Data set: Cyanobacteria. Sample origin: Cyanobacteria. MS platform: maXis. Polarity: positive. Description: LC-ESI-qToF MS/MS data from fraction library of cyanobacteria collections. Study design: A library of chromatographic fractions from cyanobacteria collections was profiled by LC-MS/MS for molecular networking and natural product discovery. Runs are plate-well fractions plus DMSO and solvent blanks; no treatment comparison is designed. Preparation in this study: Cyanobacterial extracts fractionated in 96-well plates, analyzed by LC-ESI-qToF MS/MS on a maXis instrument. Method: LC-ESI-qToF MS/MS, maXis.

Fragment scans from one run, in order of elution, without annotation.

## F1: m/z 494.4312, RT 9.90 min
125.0315|56 / 132.1070|70 / 151.1169|67 / 221.0047|61 / 242.2875|100 / 242.9857|57 / 305.2648|54 / 308.1539|70 /
327.2021|54 / 329.2787|55 / 365.8424|65 / 379.8168|61 / 420.3645|67 / 424.8933|60 / 443.6909|67 / 453.6932|57 /
472.9987|59 / 486.2867|71 / 489.7965|81 / 492.3437|66 / 492.4585|77 / 492.5549|83

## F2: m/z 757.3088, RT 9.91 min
134.1067|49 / 207.1471|48 / 227.1049|45 / 378.2129|46 / 382.1629|48 / 422.6770|49 / 560.4942|71 / 683.4987|48 /
712.3796|65 / 722.5602|80 / 726.5704|45 / 727.4579|44 / 736.5027|55 / 741.4811|47 / 741.5753|48 / 753.5398|57 /
754.4573|52 / 754.4855|47 / 755.0279|60 / 755.4423|52 / 755.5071|100 / 755.5490|77

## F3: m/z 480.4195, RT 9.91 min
97.0292|55 / 172.1162|67 / 212.1578|55 / 242.1148|81 / 270.2872|53 / 282.2870|56 / 302.1055|67 / 313.1168|63 /
315.1660|53 / 319.3165|67 / 357.7537|53 / 381.1482|54 / 391.0841|53 / 419.3233|55 / 438.2626|64 / 438.3709|53 /
443.3389|58 / 457.7805|59 / 463.3923|60 / 466.3958|54 / 477.3491|100 / 478.3218|56

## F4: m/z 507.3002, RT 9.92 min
135.0786|32 / 154.1630|32 / 194.1233|29 / 212.1229|30 / 228.0174|27 / 277.2376|33 / 298.1667|32 / 313.2821|33 /
332.3007|28 / 340.1898|29 / 364.3783|28 / 391.3910|27 / 445.2934|32 / 463.4109|51 / 467.2684|27 / 471.5583|27 /
481.5804|29 / 482.7602|27 / 492.4671|28 / 504.3601|30 / 505.3481|100 / 505.7554|29

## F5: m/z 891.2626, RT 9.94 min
193.1016|6 / 200.1556|7 / 216.9761|6 / 290.2122|6 / 420.2583|6 / 427.1892|6 / 463.3449|6 / 497.3148|9 /
538.2863|7 / 567.2775|14 / 823.5161|100 / 824.5188|48 / 825.5161|18 / 845.4980|13 / 846.5059|6 / 861.4478|6 /
887.6167|11 / 888.5109|6 / 888.5764|8 / 888.6229|13 / 889.5615|8 / 889.5955|12

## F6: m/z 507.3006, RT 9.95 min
163.9905|30 / 166.0882|30 / 196.0856|27 / 202.9666|29 / 232.1479|39 / 234.1094|27 / 243.1530|29 / 287.1488|27 /
335.2053|33 / 397.2668|28 / 402.2842|33 / 414.3271|27 / 435.3093|37 / 436.8427|32 / 455.2459|29 / 463.4061|66 /
474.2758|37 / 488.4168|29 / 499.8629|28 / 500.3688|28 / 505.3464|100 / 505.4604|33

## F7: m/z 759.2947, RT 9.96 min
146.0833|9 / 153.0629|11 / 198.1121|11 / 317.2003|9 / 395.1991|9 / 411.2382|10 / 432.3085|9 / 496.1923|9 /
585.4282|9 / 589.4941|9 / 628.1223|13 / 640.4915|10 / 647.3669|12 / 731.5614|9 / 735.4203|10 / 741.5098|15 /
755.5341|9 / 756.5215|13 / 756.5454|9 / 757.2374|10 / 757.4259|11 / 757.5104|100

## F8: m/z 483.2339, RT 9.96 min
95.0866|7 / 109.1101|10 / 179.1813|8 / 203.0545|9 / 218.1206|9 / 237.2205|8 / 251.1964|10 / 305.2931|8 /
349.2676|9 / 377.3848|12 / 389.3761|20 / 423.4233|10 / 431.4335|10 / 433.4357|22 / 446.3142|8 / 449.4384|15 /
457.6906|9 / 480.5503|100 / 481.2595|25 / 481.3513|8 / 481.4179|10 / 481.5561|50

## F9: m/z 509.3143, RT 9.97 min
507.3492|4 / 507.4389|100

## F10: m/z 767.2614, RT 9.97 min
122.1049|16 / 153.1320|18 / 175.1158|18 / 189.1593|16 / 207.0755|16 / 243.0896|27 / 261.2557|16 / 313.2755|17 /
315.9968|17 / 373.2639|19 / 377.3078|21 / 466.4044|17 / 469.2667|28 / 489.2465|100 / 519.2896|96 / 520.2880|22 /
521.2981|18 / 589.4437|18 / 704.4696|16 / 763.5025|25 / 764.4151|21 / 765.4923|78

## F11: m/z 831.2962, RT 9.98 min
123.1163|48 / 278.1795|34 / 356.1896|40 / 596.3708|34 / 647.4965|36 / 651.4218|34 / 663.4096|50 / 703.4008|64 /
703.4568|44 / 709.4114|48 / 745.4558|34 / 753.4589|42 / 767.4697|38 / 785.4811|89 / 786.4853|48 / 787.4814|42 /
813.5109|100 / 827.5565|50 / 828.5136|53 / 829.5146|83 / 829.5804|34 / 829.6402|37

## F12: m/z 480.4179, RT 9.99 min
121.1021|74 / 134.0928|67 / 148.0939|69 / 168.0237|79 / 173.0809|86 / 179.1788|67 / 185.1520|84 / 198.0721|71 /
241.0940|64 / 242.2913|64 / 278.2857|66 / 294.2674|64 / 315.1872|81 / 376.3228|80 / 386.2390|96 / 446.3357|73 /
461.3640|64 / 462.3776|69 / 477.3381|83 / 478.3222|83 / 478.3560|100 / 478.4478|79

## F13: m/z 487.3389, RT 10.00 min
111.1176|25 / 123.1144|12 / 136.8750|12 / 188.1047|12 / 239.1026|11 / 291.3022|17 / 331.3392|12 / 377.3743|11 /
390.4161|15 / 408.4288|13 / 409.4110|17 / 415.4274|46 / 416.4324|15 / 417.4305|21 / 433.4387|100 / 434.4463|38 /
451.4542|27 / 452.4493|27 / 484.3698|14 / 485.2853|14 / 485.3439|14 / 485.3733|27

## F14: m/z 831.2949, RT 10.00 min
277.1389|33 / 334.3324|30 / 346.1590|34 / 477.3283|39 / 486.1910|38 / 497.3049|48 / 548.2427|31 / 575.2830|30 /
633.3217|32 / 649.5552|38 / 668.5800|40 / 737.4206|48 / 745.4489|36 / 785.4747|44 / 787.4764|43 / 813.5590|32 /
827.5165|42 / 828.4589|40 / 828.5471|40 / 828.9890|31 / 829.5071|100 / 829.5815|44

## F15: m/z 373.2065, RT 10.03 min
92.0112|55 / 133.0995|49 / 147.0498|73 / 159.0819|55 / 191.8707|49 / 202.9785|71 / 219.0097|56 / 251.1940|51 /
256.2402|58 / 260.8799|68 / 293.8960|56 / 319.2709|62 / 327.2603|52 / 352.3566|37 / 370.3025|53 / 371.1645|100

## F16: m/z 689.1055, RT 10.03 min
105.0735|12 / 227.9890|9 / 420.2470|8 / 421.2376|12 / 498.1980|11 / 503.2434|14 / 521.2953|15 / 543.2698|9 /
549.2864|100 / 550.2898|45 / 551.2927|13 / 571.2646|41 / 572.2739|18 / 588.2603|8 / 599.2665|22 / 601.2596|9 /
616.2687|8 / 617.2705|9 / 645.3120|8 / 685.5230|12 / 685.5645|12 / 687.5088|10

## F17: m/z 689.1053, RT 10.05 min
95.0848|10 / 263.1247|13 / 313.2756|12 / 340.2234|11 / 420.2328|13 / 498.2014|15 / 498.2434|11 / 499.1903|12 /
504.2454|14 / 549.2859|100 / 550.2877|72 / 571.2704|17 / 572.2761|14 / 599.2632|22 / 616.2662|23 / 671.5001|15 /
673.5076|10 / 685.5134|14 / 686.4502|18 / 686.5016|15 / 687.4785|23 / 687.5471|21

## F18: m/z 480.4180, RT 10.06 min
105.0735|61 / 139.0580|58 / 158.8710|100 / 160.0420|60 / 181.0726|55 / 195.1425|66 / 204.0713|69 / 218.0829|68 /
223.0896|54 / 224.1340|61 / 260.2405|54 / 285.1868|65 / 286.1521|78 / 315.2688|59 / 318.0025|55 / 349.2794|60 /
412.1718|59 / 461.4072|63 / 474.3505|58 / 477.3215|93 / 477.3728|66 / 478.3202|94

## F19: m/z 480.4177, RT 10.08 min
164.1389|38 / 165.1296|42 / 173.1338|39 / 197.0768|43 / 216.0280|43 / 223.9735|37 / 226.2606|37 / 226.9436|41 /
285.2477|46 / 306.3165|36 / 344.2366|40 / 346.3295|37 / 367.1272|50 / 384.3182|45 / 403.3920|51 / 438.2845|45 /
442.2639|51 / 452.3648|39 / 460.4186|36 / 477.3430|100 / 478.3250|37 / 478.4035|44

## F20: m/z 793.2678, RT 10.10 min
135.1183|24 / 145.0999|22 / 157.0895|20 / 159.1158|19 / 203.1062|27 / 208.1198|20 / 281.1909|20 / 299.1999|27 /
313.2713|34 / 331.3013|18 / 371.2281|19 / 461.2536|42 / 517.2754|100 / 518.2773|42 / 602.4772|22 / 629.4745|20 /
755.5415|37 / 775.5690|18 / 789.5306|64 / 790.4683|22 / 790.5165|34 / 791.5042|47

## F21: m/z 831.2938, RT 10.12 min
313.2744|19 / 327.1018|20 / 373.1081|22 / 401.1438|18 / 497.3129|39 / 569.3289|68 / 663.4089|37 / 664.4038|18 /
703.4326|48 / 705.4276|38 / 706.4205|40 / 719.4455|19 / 743.4625|19 / 745.4559|30 / 785.4767|100 / 786.4775|57 /
787.4814|30 / 813.5104|67 / 815.5193|19 / 827.5168|18 / 828.5826|16 / 829.5179|41

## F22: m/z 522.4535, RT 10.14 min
106.0817|38 / 115.0440|34 / 177.1738|30 / 200.0971|35 / 208.1226|31 / 259.2050|32 / 270.3152|100 / 306.2364|31 /
340.3524|32 / 357.1902|42 / 373.1688|30 / 483.3566|29 / 503.4280|58 / 504.2857|28 / 504.3848|55 / 505.3766|35 /
513.3350|28 / 514.2236|28 / 519.3575|36 / 520.3746|30 / 520.4261|42 / 520.5831|48

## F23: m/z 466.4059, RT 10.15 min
121.0674|38 / 132.0799|39 / 152.1416|50 / 167.0968|41 / 176.1026|45 / 202.1658|43 / 209.1315|38 / 241.1318|42 /
257.2991|44 / 284.2873|40 / 306.0519|38 / 311.3454|49 / 340.0992|44 / 349.1722|38 / 370.2529|46 / 398.2566|38 /
423.4149|46 / 428.3677|38 / 429.2990|39 / 452.3861|44 / 463.2864|100 / 463.8006|39

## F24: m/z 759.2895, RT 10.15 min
213.9971|14 / 262.2545|14 / 266.0190|14 / 283.2046|14 / 284.1397|14 / 313.2790|15 / 341.2047|24 / 370.3678|16 /
407.3827|17 / 435.3151|14 / 442.3183|14 / 474.3036|16 / 518.2906|14 / 704.6405|14 / 742.4984|20 / 745.4353|14 /
755.4836|20 / 755.5486|21 / 756.4088|23 / 756.5085|47 / 757.0134|53 / 757.4999|100

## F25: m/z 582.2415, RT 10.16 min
115.1123|52 / 145.1066|71 / 149.1204|49 / 159.0795|48 / 196.1365|47 / 259.2018|55 / 288.2773|53 / 303.2281|58 /
311.2888|50 / 323.1730|53 / 330.2300|52 / 373.2610|48 / 382.2612|49 / 480.5431|48 / 501.3540|53 / 508.7419|58 /
542.4481|51 / 561.4642|51 / 562.4451|63 / 580.3756|72 / 580.4159|100 / 582.2328|49

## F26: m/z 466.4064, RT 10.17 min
74.9324|33 / 121.0257|26 / 160.0774|27 / 172.1166|31 / 177.0836|29 / 182.0703|27 / 184.1653|29 / 197.1159|25 /
205.0165|25 / 240.0544|36 / 242.2815|25 / 243.2903|31 / 257.2638|26 / 300.2275|25 / 329.2325|30 / 359.3710|27 /
401.1368|27 / 446.3787|25 / 446.4250|37 / 450.4135|47 / 463.2812|31 / 463.3399|100

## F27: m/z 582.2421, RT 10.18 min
156.0445|48 / 174.1590|43 / 184.9602|44 / 219.1365|46 / 226.1678|41 / 227.1284|60 / 229.1975|48 / 251.1733|58 /
271.2833|48 / 301.2145|43 / 314.1853|54 / 487.1833|46 / 562.4379|100 / 564.4520|59 / 564.5146|61 / 565.4723|48 /
578.8234|54 / 579.3892|42 / 579.4985|46 / 580.4093|80 / 580.5272|67 / 580.7129|51

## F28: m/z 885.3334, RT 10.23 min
301.1391|4 / 413.2660|47 / 414.2717|13 / 494.5650|43 / 495.3001|100 / 495.5668|21 / 496.3021|39 / 497.3058|11 /
815.5253|4 / 882.5460|4

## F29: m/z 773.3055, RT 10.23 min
129.0700|16 / 171.1212|18 / 173.1311|19 / 187.1126|18 / 215.1485|26 / 216.1450|17 / 283.2046|24 / 299.2009|23 /
313.2733|100 / 314.2769|16 / 357.2384|22 / 373.2262|17 / 383.2018|16 / 443.2373|18 / 445.2521|35 / 475.3231|17 /
611.4614|22 / 613.4809|27 / 614.4792|27 / 770.4757|18 / 771.4104|28 / 771.5302|80

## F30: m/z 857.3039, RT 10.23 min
259.0770|10 / 299.0773|12 / 363.1850|10 / 413.2721|11 / 462.3169|9 / 465.3518|11 / 466.5335|100 / 467.5362|40 /
468.5370|12 / 471.2899|12 / 538.2905|10 / 575.2798|20 / 769.4758|9 / 811.4933|17 / 812.4954|13 / 815.5132|10 /
853.5006|17 / 853.5522|11 / 853.5909|11 / 855.4063|10 / 855.5122|9 / 855.6548|15

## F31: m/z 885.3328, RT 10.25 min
413.2678|28 / 414.2728|8 / 461.2276|5 / 494.5654|72 / 495.2985|100 / 495.5668|38 / 496.3042|30 / 497.3091|6 /
498.3088|7 / 535.2645|7 / 713.3844|6 / 815.5175|12 / 816.5416|7 / 881.5400|6 / 881.5640|7 / 881.5861|7 /
882.5547|7 / 883.4669|5 / 883.5430|8 / 883.5836|9 / 883.6001|7 / 883.6606|6

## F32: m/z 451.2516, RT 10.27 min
105.0758|13 / 121.1048|11 / 133.1021|15 / 137.0942|11 / 140.9859|16 / 151.0613|12 / 208.2034|10 / 212.2370|12 /
215.0175|12 / 301.1150|15 / 304.7830|12 / 328.7279|14 / 330.2522|11 / 368.3414|16 / 380.1249|16 / 392.1924|13 /
405.2814|14 / 413.2686|100 / 414.2639|16 / 436.5165|13 / 448.4674|14 / 449.3860|24

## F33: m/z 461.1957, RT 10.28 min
111.1146|42 / 138.1354|43 / 172.1196|40 / 212.1529|39 / 245.1100|41 / 254.1395|48 / 273.1750|52 / 286.1126|49 /
322.1905|40 / 347.0934|40 / 363.3741|57 / 415.3188|49 / 416.2929|47 / 417.2891|61 / 417.3378|45 / 431.3844|50 /
433.3375|47 / 445.3633|42 / 458.4597|48 / 459.3190|100 / 459.3724|39 / 459.4732|41

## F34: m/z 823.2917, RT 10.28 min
157.1066|31 / 200.1436|31 / 299.2017|41 / 313.2750|54 / 349.1973|36 / 391.2822|45 / 452.3995|29 / 494.7331|28 /
497.2972|33 / 508.3703|27 / 567.2814|34 / 569.2881|34 / 613.4692|40 / 819.5503|29 / 820.3829|28 / 820.5127|47 /
820.5244|30 / 821.3945|35 / 821.4725|50 / 821.5815|73 / 821.5956|38 / 821.6176|100

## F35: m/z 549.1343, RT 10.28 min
95.0812|41 / 101.0597|41 / 198.0870|46 / 208.1258|50 / 262.2571|64 / 295.2287|42 / 297.1809|48 / 413.2633|40 /
433.2027|40 / 434.2488|100 / 435.2562|76 / 436.2588|42 / 443.0978|40 / 447.2165|63 / 451.0798|60 / 516.0401|44 /
520.2502|66 / 521.2904|65 / 522.2889|72 / 532.4242|61 / 547.3578|49 / 547.3986|93

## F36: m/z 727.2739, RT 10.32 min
363.2521|17 / 459.2136|17 / 472.2903|16 / 504.2543|15 / 518.4379|18 / 531.2410|37 / 532.2373|17 / 533.2434|16 /
559.2340|33 / 605.2753|100 / 606.2819|20 / 607.2811|16 / 685.4307|25 / 709.5298|16 / 723.4958|16 / 723.5726|20 /
723.6089|22 / 724.4720|16 / 724.5276|16 / 725.4868|42 / 725.5364|16 / 725.5912|16

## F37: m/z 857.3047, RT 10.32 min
282.0938|33 / 301.0844|36 / 369.1470|31 / 387.1322|36 / 466.5293|40 / 497.3028|32 / 517.2741|30 / 523.3358|32 /
535.2878|31 / 538.3044|32 / 547.2463|39 / 576.2855|48 / 595.3506|31 / 661.6027|31 / 665.4070|57 / 692.5764|34 /
771.4676|100 / 813.5170|35 / 839.5469|59 / 853.5007|32 / 854.6164|30 / 855.5354|39

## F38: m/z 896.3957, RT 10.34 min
259.0775|10 / 378.2748|7 / 500.3174|100 / 501.3204|23 / 502.3226|14 / 508.5790|7 / 546.4579|11 / 556.3008|7 /
654.4225|8 / 668.4327|8 / 682.4539|10 / 683.4564|9 / 724.5054|17 / 754.5117|8 / 796.4953|9 / 831.5244|10 /
853.4962|10 / 878.6293|18 / 893.3926|12 / 893.5273|9 / 894.4048|11 / 894.5493|10

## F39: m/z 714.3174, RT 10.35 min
105.0757|13 / 201.1656|16 / 227.2034|26 / 250.2519|18 / 262.2507|65 / 263.2964|12 / 276.1924|12 / 280.2631|32 /
281.2657|24 / 298.2751|16 / 334.2636|15 / 356.2528|25 / 446.3285|15 / 524.4966|16 / 534.4490|28 / 535.4438|19 /
552.4607|100 / 553.4700|57 / 554.4697|13 / 678.5087|13 / 711.4949|20 / 712.5047|24

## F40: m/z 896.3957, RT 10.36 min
497.3104|6 / 500.3178|100 / 501.3229|25 / 502.3158|7 / 533.4343|6 / 551.2669|8 / 612.3779|7 / 682.4495|15 /
724.4957|20 / 742.5072|8 / 754.5036|8 / 794.5398|9 / 878.6430|15 / 892.3961|8 / 893.4026|13 / 893.4962|7 /
893.5637|9 / 894.3976|11 / 894.5906|8 / 894.6544|7 / 894.7598|7 / 896.3872|8

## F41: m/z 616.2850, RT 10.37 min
151.0734|32 / 178.1367|34 / 193.1604|31 / 208.1543|31 / 311.2542|32 / 313.2744|87 / 331.2037|38 / 333.1586|32 /
357.1443|34 / 373.2689|45 / 388.2862|36 / 391.2664|46 / 419.3057|32 / 451.3469|44 / 489.1976|35 / 583.4630|35 /
597.4618|35 / 598.5323|34 / 613.3453|60 / 613.4377|100 / 614.4388|42 / 614.7360|34

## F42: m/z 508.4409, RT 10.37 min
88.9525|36 / 183.0869|53 / 195.1179|39 / 226.0662|43 / 228.9628|37 / 230.1839|42 / 236.2313|49 / 256.2724|51 /
256.2947|38 / 257.2705|38 / 265.1695|50 / 284.3099|51 / 289.2852|36 / 299.2975|44 / 306.8993|58 / 343.1780|36 /
373.3420|40 / 396.4360|47 / 404.2560|48 / 505.3468|75 / 506.3384|100 / 506.4607|59

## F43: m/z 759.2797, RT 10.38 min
130.0841|44 / 145.1004|46 / 177.0944|44 / 184.9641|46 / 201.1599|43 / 263.2643|38 / 336.2021|39 / 359.1752|39 /
389.0691|43 / 512.4730|50 / 518.7510|42 / 543.3267|46 / 575.5317|49 / 595.3235|39 / 736.4006|40 / 741.5939|39 /
743.5021|66 / 756.5365|46 / 756.6145|49 / 757.3774|60 / 757.4668|100 / 757.5830|65

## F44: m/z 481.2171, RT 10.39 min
109.0995|62 / 123.0396|60 / 160.0954|53 / 198.1906|73 / 223.0367|71 / 226.2251|64 / 226.2550|51 / 256.2535|55 /
256.3024|52 / 270.3079|100 / 313.3642|55 / 373.2423|51 / 413.2711|62 / 414.3008|78 / 428.3889|60 / 433.2297|71 /
447.0609|62 / 451.3734|60 / 462.8246|66 / 463.4347|53 / 478.2650|64 / 479.4047|96

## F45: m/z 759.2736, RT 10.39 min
119.0897|42 / 191.0808|44 / 234.1989|44 / 264.1726|44 / 267.1404|45 / 343.1894|49 / 357.1155|44 / 397.0667|47 /
522.5908|48 / 525.3489|48 / 648.3590|41 / 650.7897|46 / 687.2180|42 / 755.4681|55 / 755.5522|71 / 755.6305|42 /
756.4643|57 / 756.5377|100 / 756.7913|45 / 757.0298|52 / 757.3224|43 / 757.4587|55

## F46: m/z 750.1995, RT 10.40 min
616.4600|4 / 709.3820|47 / 710.3856|27 / 711.3794|16 / 712.3839|12 / 721.5430|4 / 745.5139|13 / 746.5159|100 /
747.5201|22

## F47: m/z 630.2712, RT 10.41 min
107.0867|26 / 143.0838|26 / 151.0835|24 / 170.1752|17 / 262.1167|39 / 263.1226|31 / 272.1667|17 / 278.1128|20 /
300.2080|20 / 302.1547|27 / 320.1610|100 / 321.1612|33 / 334.1725|100 / 348.1998|17 / 355.3250|17 / 374.2653|24 /
375.2797|26 / 464.3356|18 / 598.4194|45 / 599.4237|37 / 621.3126|23 / 628.5019|39

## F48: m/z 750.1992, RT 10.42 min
105.0720|5 / 219.1462|5 / 475.7408|5 / 650.6032|4 / 653.3214|5 / 693.3524|4 / 694.3467|6 / 695.3484|5 /
696.3571|5 / 709.3795|100 / 710.3858|34 / 711.3767|51 / 712.3829|26 / 713.3928|4 / 736.5844|5 / 744.5145|7 /
745.5071|17 / 746.5173|95 / 746.8410|5 / 747.5178|35 / 748.5036|11 / 748.5378|10

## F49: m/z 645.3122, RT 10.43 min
140.1120|88 / 151.0763|85 / 152.0685|72 / 154.0874|72 / 196.1149|74 / 211.1458|87 / 263.1714|81 / 277.1811|84 /
323.2278|81 / 335.1881|100 / 350.2787|72 / 397.3689|72 / 405.2982|79 / 430.3072|78 / 450.2907|94 / 530.3839|78 /
548.4268|77 / 626.5069|93 / 630.5364|97 / 643.4037|75 / 643.4664|91 / 643.5301|90

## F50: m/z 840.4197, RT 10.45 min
201.1715|14 / 245.1944|11 / 248.0977|11 / 261.2281|10 / 262.2542|35 / 280.2635|61 / 401.3000|11 / 421.2980|11 /
427.3109|11 / 533.2745|15 / 625.3100|38 / 643.5915|12 / 660.5960|22 / 678.6031|100 / 679.6124|30 / 680.6060|18 /
702.8685|13 / 820.5107|13 / 837.4543|12 / 837.5657|36 / 838.4811|27 / 838.5565|29

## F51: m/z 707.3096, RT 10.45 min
138.0326|39 / 144.0828|46 / 180.0786|41 / 197.1360|38 / 218.1367|40 / 435.2622|41 / 463.3347|38 / 480.3478|39 /
495.6503|38 / 533.4492|44 / 591.4722|57 / 592.4881|41 / 689.5020|100 / 690.4926|43 / 693.5322|52 / 703.5173|41 /
704.5144|68 / 704.5570|77 / 704.6036|53 / 705.4737|59 / 705.6102|76 / 707.3019|51

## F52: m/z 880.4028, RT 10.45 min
139.0093|43 / 147.0889|46 / 158.9670|55 / 257.1178|44 / 313.2804|47 / 330.2453|40 / 369.1738|48 / 414.3540|43 /
486.3638|50 / 493.5658|43 / 494.3619|41 / 496.3239|42 / 809.5234|44 / 815.5198|100 / 861.5652|46 / 876.4109|46 /
877.3950|74 / 877.4949|44 / 877.5679|49 / 878.5112|60 / 878.5723|41 / 878.6287|43

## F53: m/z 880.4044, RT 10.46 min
133.0697|41 / 180.1502|43 / 257.1140|37 / 341.2084|42 / 487.3925|48 / 494.5666|100 / 673.3589|40 / 741.4526|43 /
755.4277|39 / 813.5237|51 / 815.5343|60 / 816.5334|55 / 862.5372|45 / 876.5250|67 / 877.3807|51 / 877.4692|36 /
877.5425|95 / 877.5845|90 / 878.5708|86 / 878.6226|49 / 878.7403|48 / 880.3948|40

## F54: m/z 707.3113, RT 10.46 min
198.1315|32 / 212.0627|38 / 246.1482|36 / 296.1635|40 / 322.1364|35 / 349.1647|33 / 374.2267|32 / 423.2360|51 /
426.3930|57 / 441.2905|35 / 559.3564|36 / 577.3697|42 / 591.4514|40 / 593.3923|34 / 688.7725|32 / 689.5024|100 /
690.4958|34 / 704.4666|65 / 704.5341|46 / 704.6126|46 / 705.4740|65 / 705.6104|39

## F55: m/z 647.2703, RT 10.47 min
112.1194|26 / 119.0526|27 / 162.0981|25 / 197.1160|25 / 260.1992|25 / 335.1811|52 / 336.1833|43 / 342.2458|25 /
376.1540|34 / 433.2581|27 / 504.4376|28 / 566.4105|38 / 580.4383|25 / 585.4689|35 / 599.8424|26 / 611.4252|40 /
630.7407|25 / 643.4485|53 / 644.0797|41 / 644.4772|57 / 645.4951|100 / 645.5437|38

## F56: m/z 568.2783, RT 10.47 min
105.0705|37 / 138.0954|37 / 156.0968|36 / 158.9654|54 / 174.1696|35 / 176.1051|46 / 186.1829|34 / 226.9516|67 /
229.2187|39 / 279.2899|34 / 297.0775|36 / 302.2101|39 / 316.1816|40 / 362.9288|100 / 373.2764|40 / 532.3545|34 /
550.4852|57 / 565.3626|56 / 565.4468|74 / 566.3716|73 / 566.4936|46 / 566.7221|43

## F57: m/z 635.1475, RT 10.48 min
199.1495|15 / 226.9541|24 / 362.9265|21 / 430.9174|15 / 461.2327|24 / 473.2260|15 / 490.3443|16 / 534.2595|15 /
554.4177|21 / 561.2831|100 / 562.2864|35 / 563.2984|62 / 564.2935|22 / 568.4307|32 / 574.2699|16 / 607.2920|20 /
614.4757|16 / 631.4435|43 / 631.5225|16 / 632.4557|52 / 633.4687|95 / 633.5342|24

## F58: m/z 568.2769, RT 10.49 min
144.0943|40 / 147.0813|41 / 148.1136|39 / 157.1028|41 / 171.1156|37 / 225.1873|49 / 226.9537|100 / 250.2520|43 /
362.9313|61 / 377.3126|41 / 422.1831|40 / 430.8506|37 / 436.3702|47 / 464.4950|37 / 510.3994|39 / 528.3307|46 /
529.4611|69 / 532.3544|40 / 548.4691|51 / 548.5340|39 / 565.4406|82 / 566.4240|42

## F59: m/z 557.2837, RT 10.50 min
105.0675|36 / 107.0925|54 / 131.0117|42 / 186.9548|39 / 247.2390|38 / 251.1468|39 / 258.1876|36 / 259.1826|41 /
282.0957|40 / 284.8915|36 / 286.2165|36 / 317.2156|39 / 372.7190|34 / 422.2895|43 / 445.3409|39 / 455.3791|42 /
516.5185|56 / 539.4626|43 / 541.2158|36 / 554.3810|100 / 554.4159|49 / 555.3864|84

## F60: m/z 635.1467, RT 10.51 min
159.1172|13 / 180.1262|13 / 317.2122|14 / 461.2286|18 / 462.3490|12 / 488.2579|12 / 488.3406|14 / 561.2835|100 /
562.2889|32 / 563.3038|38 / 564.3037|20 / 568.4302|94 / 569.4357|41 / 570.4409|24 / 590.4216|14 / 608.3348|15 /
616.5062|14 / 631.4617|14 / 632.4916|34 / 632.5399|14 / 633.3303|14 / 633.4667|61

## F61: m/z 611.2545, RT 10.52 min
157.9771|31 / 165.0913|24 / 195.1151|26 / 199.1244|25 / 213.1335|23 / 230.1994|28 / 251.1564|25 / 291.0750|25 /
302.2171|23 / 313.2768|58 / 333.2094|42 / 362.8238|24 / 369.0631|23 / 388.7747|25 / 392.3181|24 / 444.3297|35 /
458.2674|23 / 501.3407|23 / 600.4486|29 / 609.3029|34 / 609.3932|32 / 609.4399|100

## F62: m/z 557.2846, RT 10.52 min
105.0757|31 / 117.0677|27 / 128.0652|24 / 157.1029|30 / 175.0348|24 / 234.1408|29 / 244.0516|24 / 253.1567|25 /
270.8248|29 / 275.2574|28 / 277.1160|25 / 293.2110|25 / 367.2391|23 / 391.4553|36 / 403.2163|25 / 489.3648|25 /
497.7203|31 / 539.5276|24 / 554.3812|49 / 555.3820|62 / 555.4149|100 / 555.5625|33

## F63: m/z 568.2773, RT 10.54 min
144.0804|57 / 154.0872|55 / 178.0892|60 / 180.0623|93 / 222.1076|53 / 231.1878|66 / 236.1258|92 / 258.2805|53 /
269.1675|53 / 277.1894|53 / 294.1289|57 / 332.2989|54 / 362.9272|72 / 379.3185|53 / 483.3335|55 / 520.3831|57 /
528.4875|59 / 548.4726|76 / 548.5579|84 / 565.3968|80 / 566.4402|60 / 566.5875|100
